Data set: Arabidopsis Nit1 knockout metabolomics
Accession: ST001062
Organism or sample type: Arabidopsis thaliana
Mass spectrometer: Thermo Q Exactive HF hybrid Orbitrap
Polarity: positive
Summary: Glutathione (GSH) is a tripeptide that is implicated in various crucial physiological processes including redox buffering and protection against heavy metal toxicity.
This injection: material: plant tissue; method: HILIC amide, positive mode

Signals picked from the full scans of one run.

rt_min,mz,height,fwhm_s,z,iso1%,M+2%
12.47,74.0965,1.5e6,6,-,-,-
12.47,102.1279,6.2e5,12,-,-,-
12.49,61.0399,1.5e6,3,-,-,-
12.50,146.0636,1.9e6,6,-,-,-
12.53,61.0399,1.7e6,6,-,-,-
12.54,88.0758,2.8e6,20,-,-,-
12.54,79.0213,5.9e5,4,-,-,-
12.55,102.1279,6.1e5,4,-,-,-
12.60,118.0653,1.9e6,4,-,-,-
12.60,61.0400,1.5e6,3,-,-,-
12.61,102.1279,6.7e5,3,-,-,-
12.62,107.9669,1.0e6,15,-,-,-
12.62,79.0213,6.5e5,5,-,-,-
12.63,74.0965,1.4e6,4,-,-,-
12.65,146.0636,1.7e6,6,-,-,-
12.67,118.0865,2.3e6,3,-,-,-
12.67,102.1279,5.8e5,1,-,-,-
12.67,61.0400,1.4e6,2,-,-,-
12.67,107.9670,1.1e6,3,-,-,-
12.68,79.0213,5.8e5,2,-,-,-
12.70,61.0399,1.5e6,3,-,-,-
12.71,214.1020,7.2e5,24,-,-,-
12.71,77.0390,6.6e5,6,-,-,-
12.72,107.9671,1.2e6,3,-,-,-
12.73,118.0653,1.8e6,2,-,-,-
12.73,74.0965,1.2e6,5,-,-,-
12.73,79.0213,5.8e5,2,-,-,-
12.74,163.1330,2.5e6,20,-,-,-
12.74,61.0399,1.5e6,4,-,-,-
12.74,107.9669,1.3e6,5,-,-,-
12.76,118.0653,1.9e6,4,-,-,-
12.76,102.1279,7.0e5,2,-,-,-
12.80,88.0759,2.6e6,2,-,-,-
12.80,118.0865,2.4e6,2,-,-,-
12.80,146.0636,1.7e6,5,-,-,-
12.85,118.0653,1.8e6,4,-,-,-
12.85,144.9823,5.8e5,44,-,-,-
12.85,61.0400,1.3e6,3,-,-,-
12.85,79.0213,5.8e5,4,-,-,-
12.87,61.0399,1.5e6,3,-,-,-
12.89,158.0272,4.7e6,21,-,-,-
12.90,79.0213,5.9e5,3,-,-,-
12.91,61.0400,1.3e6,1,-,-,-
12.91,77.0389,5.8e5,9,-,-,-
12.92,146.0636,1.6e6,5,-,-,-
12.92,74.0965,1.2e6,5,-,-,-
12.93,118.0653,2.0e6,8,-,-,-
12.98,214.0944,1.3e6,3,-,-,-
12.99,118.0865,2.1e6,2,-,-,-
12.99,107.9670,1.3e6,2,-,-,-
13.00,107.9669,1.5e6,2,-,-,-
13.00,102.1279,7.3e5,3,-,-,-
13.01,61.0399,1.4e6,3,-,-,-
13.03,102.1279,7.4e5,3,-,-,-
13.06,163.1330,2.5e6,4,-,-,-
13.06,77.0389,6.9e5,8,-,-,-
13.07,61.0400,1.3e6,2,-,-,-
13.08,79.0213,5.6e5,4,-,-,-
13.10,163.1330,2.5e6,8,-,-,-
13.11,118.0653,1.9e6,7,-,-,-
13.11,102.1279,8.2e5,4,-,-,-
13.16,118.0653,1.9e6,4,-,-,-
13.16,146.0636,1.4e6,3,-,-,-
13.16,102.1279,8.2e5,3,-,-,-
13.17,61.0399,1.4e6,13,-,-,-
13.20,102.1279,7.7e5,3,-,-,-
13.23,74.0965,9.2e5,1,-,-,-
13.23,118.0654,1.9e6,2,-,-,-
13.23,146.0636,1.4e6,4,-,-,-
13.24,118.0653,1.9e6,3,-,-,-
13.25,102.1279,8.5e5,2,-,-,-
13.25,107.9669,1.5e6,16,-,-,-
13.26,74.0965,1.1e6,2,-,-,-
13.28,146.0636,1.4e6,2,-,-,-
13.29,74.0965,1.1e6,2,-,-,-
13.29,102.1279,7.9e5,2,-,-,-
13.29,118.0653,1.8e6,2,-,-,-
13.29,61.0399,1.3e6,6,-,-,-
13.31,102.1279,8.0e5,3,-,-,-
13.31,92.0370,6.4e5,4,1,5,-
13.32,61.0400,1.2e6,2,-,-,-
13.35,146.1653,1.1e6,8,-,-,-
13.37,118.0653,1.9e6,4,-,-,-
13.37,74.0965,1.2e6,4,-,-,-
13.37,102.1279,8.4e5,5,-,-,-
13.37,92.0370,6.3e5,4,-,-,-
13.37,192.9448,5.3e5,73,-,-,-
13.37,107.9669,1.6e6,7,-,-,-
13.38,61.0399,1.2e6,2,-,-,-
13.41,118.0653,2.0e6,5,-,-,-
13.41,102.1279,8.0e5,2,-,-,-
13.41,79.0213,5.4e5,4,-,-,-
13.48,214.0992,8.1e5,6,-,-,-
13.48,118.0653,1.9e6,1,-,-,-
13.49,118.0654,1.9e6,1,-,-,-
13.50,163.1330,2.5e6,8,-,-,-
13.50,61.0399,1.3e6,9,-,-,-
13.50,214.1020,8.9e5,31,1,9,-
13.50,77.0389,6.1e5,10,1,8,-
13.55,61.0399,1.0e6,1,-,-,-
13.56,146.0636,1.2e6,14,-,-,-
13.56,92.0370,7.5e5,1,1,2,-
13.59,163.1330,2.4e6,2,-,-,-
13.60,107.9670,1.3e6,2,-,-,-
13.61,61.0399,1.3e6,6,-,-,-
13.62,163.1330,2.4e6,12,-,-,-
13.62,118.0653,2.0e6,3,-,-,-
13.62,118.0864,1.3e6,6,-,-,-
13.62,102.1279,9.1e5,14,-,-,-
13.64,118.0654,1.6e6,2,-,-,-
13.64,92.0370,8.3e5,2,-,-,-
13.67,74.0965,1.1e6,2,-,-,-
13.68,146.0636,1.1e6,5,-,-,-
13.68,61.0399,1.0e6,6,-,-,-
13.70,118.0653,2.0e6,3,1,11,-
13.70,107.9669,1.1e6,1,-,-,-
13.72,102.1279,8.2e5,1,-,-,-
13.72,74.0965,1.2e6,2,-,-,-
13.72,107.9669,1.1e6,16,-,-,-
13.73,118.0653,1.9e6,1,-,-,-
13.74,118.0653,2.0e6,2,-,-,-
13.74,102.1279,8.4e5,3,-,-,-
13.76,92.0370,7.7e5,2,-,-,-
13.78,118.0653,1.8e6,2,-,-,-
13.78,146.0636,1.0e6,4,-,-,-
13.78,118.0864,9.9e5,11,-,-,-
13.79,102.1279,8.7e5,3,-,-,-
13.80,61.0399,9.8e5,3,-,-,-
13.81,77.0389,5.6e5,1,-,-,-
13.81,92.0370,8.9e5,3,-,-,-
13.82,146.0636,9.3e5,1,-,-,-
13.83,163.1330,2.4e6,7,-,-,-
13.83,77.0389,5.5e5,2,-,-,-
13.85,118.0653,2.0e6,1,-,-,-
13.85,92.0370,1.0e6,2,1,7,-
13.86,146.0636,1.1e6,3,-,-,-
13.87,214.0944,1.3e6,2,-,-,-
13.87,61.0399,1.0e6,5,-,-,-
13.88,118.0654,2.0e6,2,-,-,-
13.88,74.0965,1.2e6,9,-,-,-
13.88,146.0636,9.1e5,3,-,-,-
13.88,102.1279,8.5e5,14,-,-,-
13.90,118.0652,2.1e6,3,-,-,-
13.91,74.0965,1.2e6,1,-,-,-
13.91,61.0399,8.4e5,2,-,-,-
13.92,92.0370,1.1e6,2,-,-,-
13.92,118.0654,1.9e6,2,-,-,-
13.94,61.0399,8.5e5,1,-,-,-
13.94,92.0370,6.0e5,3,-,-,-
13.95,141.0005,1.9e6,24,-,-,-
13.95,77.0389,6.0e5,4,-,-,-
13.95,163.1330,2.3e6,5,-,-,-
13.96,118.0653,2.1e6,3,-,-,-
13.97,61.0399,8.5e5,1,-,-,-
13.97,83.0605,5.1e5,7,-,-,-
13.98,73.0649,5.8e5,4,-,-,-
13.99,107.9670,7.2e5,2,-,-,-
13.99,118.0864,6.6e5,2,-,-,-
13.99,60.0447,5.2e5,2,-,-,-
14.01,88.0758,2.8e6,1,-,-,-
14.01,118.0652,2.1e6,5,-,-,-
14.01,61.0399,9.1e5,5,-,-,-
14.02,163.1330,2.3e6,3,-,-,-
14.02,73.0649,7.0e5,2,-,-,-
14.04,158.0272,5.0e6,5,-,-,-
14.05,74.0965,1.2e6,3,-,-,-
14.05,146.0636,9.2e5,7,-,-,-
14.05,102.1279,7.5e5,3,1,9,-
14.05,83.0605,7.1e5,7,-,-,-
14.05,118.0864,6.3e5,4,-,-,-
14.06,107.9669,7.4e5,4,-,-,-
14.06,163.1330,2.2e6,2,-,-,-
14.07,113.1074,5.1e5,9,-,-,-
14.08,92.0370,1.2e6,2,-,-,-
14.08,118.0653,2.2e6,2,-,-,-
14.08,107.9669,7.7e5,1,-,-,-
14.09,73.0649,6.9e5,1,-,-,-
14.10,61.0399,8.4e5,1,-,-,-
14.11,83.0605,7.3e5,1,-,-,-
14.11,107.9669,7.2e5,5,-,-,-
14.12,118.0653,2.1e6,3,-,-,-
14.12,74.0966,1.2e6,1,-,-,-
14.13,73.0649,8.3e5,4,-,-,-
14.14,60.0447,5.9e5,4,-,-,-
14.14,113.1074,5.2e5,3,-,-,-
14.14,869.8335,7.3e5,9,1,56,16
14.14,102.1279,6.9e5,3,-,-,-
14.15,74.0965,1.5e6,3,-,-,-
14.15,61.0399,9.0e5,3,-,-,-
14.15,146.0635,9.0e5,9,-,-,-
14.15,83.0605,8.8e5,2,1,6,-
14.17,61.0399,8.0e5,2,-,-,-
14.17,83.0605,7.1e5,2,-,-,-
14.18,73.0649,8.8e5,6,-,-,-
14.18,77.0389,6.6e5,3,-,-,-
14.18,74.0966,1.3e6,1,-,-,-
14.20,107.9669,6.9e5,4,-,-,-
14.20,102.1278,6.4e5,3,-,-,-
14.20,113.1074,5.7e5,4,-,-,-
14.20,101.0792,5.4e5,3,-,-,-
